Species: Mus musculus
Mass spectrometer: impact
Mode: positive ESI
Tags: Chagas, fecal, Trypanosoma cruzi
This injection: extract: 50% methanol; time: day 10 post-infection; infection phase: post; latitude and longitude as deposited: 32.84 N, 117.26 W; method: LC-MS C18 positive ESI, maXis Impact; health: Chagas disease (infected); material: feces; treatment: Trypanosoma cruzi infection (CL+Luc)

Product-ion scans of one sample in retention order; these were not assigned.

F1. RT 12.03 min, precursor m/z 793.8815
peak	mass	RA (%)
1	117.095	7
2	395.253	4
3	424.273	5
4	438.290	6
5	453.295	5
6	467.312	5
7	482.313	5
8	511.336	4
9	525.356	4
10	744.850	10
11	745.179	14
12	745.515	7
13	745.848	4
14	793.878	100

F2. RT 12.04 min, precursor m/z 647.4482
peak	mass	RA (%)
1	438.291	13
2	446.285	12
3	447.291	18
4	453.295	15
5	467.311	25
6	496.332	18
7	540.357	14
8	606.410	13
9	621.417	16
10	644.931	82
11	645.181	100
12	645.436	84
13	645.687	59
14	645.937	17

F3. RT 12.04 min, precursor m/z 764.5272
peak	mass	RA (%)
1	409.271	10
2	438.291	9
3	467.310	11
4	496.332	9
5	525.352	8
6	737.501	8
7	744.846	53
8	745.181	63
9	745.516	37
10	745.849	16
11	760.525	8
12	760.860	21
13	761.191	9
14	764.528	100

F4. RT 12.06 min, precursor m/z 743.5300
peak	mass	RA (%)
1	117.096	59
2	380.250	57
3	389.253	67
4	409.270	85
5	438.291	100
6	447.294	83
7	467.312	99
8	496.332	96
9	505.336	69
10	525.355	77
11	563.379	62
12	621.421	71
13	679.463	81
14	737.502	98

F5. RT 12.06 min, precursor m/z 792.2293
peak	mass	RA (%)
1	117.096	77
2	175.136	72
3	409.271	65
4	447.295	68
5	453.294	61
6	511.338	61
7	540.360	60
8	569.378	59
9	679.459	61
10	744.844	76
11	745.180	100
12	745.517	72
13	788.876	62
14	789.209	63

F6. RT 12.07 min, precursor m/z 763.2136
peak	mass	RA (%)
1	438.290	4
2	447.295	5
3	467.311	5
4	737.503	5
5	744.848	21
6	745.182	24
7	745.516	12
8	745.851	6
9	759.524	57
10	759.858	100
11	760.193	75
12	760.526	40
13	760.862	16
14	761.196	6

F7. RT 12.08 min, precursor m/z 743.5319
peak	mass	RA (%)
1	117.096	64
2	380.250	62
3	389.254	65
4	409.271	88
5	438.292	100
6	447.296	81
7	467.313	99
8	496.334	98
9	505.337	75
10	525.355	80
11	563.380	65
12	621.420	79
13	679.462	83
14	737.508	85

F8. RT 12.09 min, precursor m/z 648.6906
peak	mass	RA (%)
1	402.265	5
2	409.270	6
3	432.270	4
4	438.292	6
5	467.317	5
6	490.319	4
7	496.334	6
8	525.359	5
9	554.379	5
10	645.186	10
11	645.436	12
12	645.693	6
13	646.437	5
14	648.690	100

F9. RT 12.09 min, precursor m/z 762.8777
peak	mass	RA (%)
1	117.095	6
2	438.293	8
3	467.312	7
4	496.336	8
5	621.423	5
6	744.849	21
7	745.185	20
8	745.518	9
9	759.525	73
10	759.860	100
11	760.194	69
12	760.530	38
13	760.863	16
14	761.198	7

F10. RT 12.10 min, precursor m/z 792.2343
peak	mass	RA (%)
1	117.096	100
2	157.127	81
3	175.136	76
4	233.180	70
5	447.297	72
6	467.311	67
7	482.317	70
8	496.335	69
9	505.336	70
10	540.359	78
11	737.508	73
12	744.848	78
13	745.185	91
14	745.517	72

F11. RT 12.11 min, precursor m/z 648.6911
peak	mass	RA (%)
1	117.094	5
2	175.137	5
3	409.273	6
4	438.293	5
5	496.333	8
6	505.340	5
7	518.349	5
8	525.354	4
9	547.365	4
10	577.380	4
11	645.181	7
12	645.443	5
13	646.429	4
14	648.690	100

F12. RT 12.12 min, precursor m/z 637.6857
peak	mass	RA (%)
1	117.094	10
2	158.969	8
3	226.955	9
4	424.275	8
5	438.294	10
6	467.315	7
7	496.334	9
8	497.331	7
9	525.350	12
10	634.178	24
11	634.430	20
12	634.681	20
13	634.928	9
14	637.685	100
